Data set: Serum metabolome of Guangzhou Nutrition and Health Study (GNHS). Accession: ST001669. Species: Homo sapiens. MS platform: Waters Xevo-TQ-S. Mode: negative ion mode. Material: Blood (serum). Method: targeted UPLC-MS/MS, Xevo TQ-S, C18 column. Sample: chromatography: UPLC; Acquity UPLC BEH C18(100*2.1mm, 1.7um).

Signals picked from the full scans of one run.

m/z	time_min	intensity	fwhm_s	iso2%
346.200	11.01	8.6e3	2	-
567.000	11.04	2.5e3	1	-
434.270	11.07	2.9e4	1	-
334.200	11.09	1.4e3	2	-
337.200	11.17	3.3e4	2	-
434.270	11.25	8.1e3	2	-
334.200	11.30	1.3e4	3	-
337.200	11.34	1.6e3	1	-
567.000	11.35	1.4e4	1	-
434.270	11.38	2.5e3	2	-
334.200	11.41	1.7e4	1	-
334.200	11.54	4.7e4	2	-
434.270	11.55	2.9e4	2	-
346.200	11.60	7.0e3	1	-
346.200	11.63	8.8e3	1	-
346.200	11.67	4.3e4	2	-
567.000	11.70	4.1e3	1	-
337.200	11.71	2.6e5	2	-
334.200	11.72	8.3e5	2	-
346.200	11.74	1.6e4	1	-
434.270	11.76	7.0e4	2	-
346.200	11.81	4.1e3	1	-
434.270	11.83	3.3e3	2	-
434.270	11.88	2.6e4	1	-
334.200	11.92	6.1e3	2	-
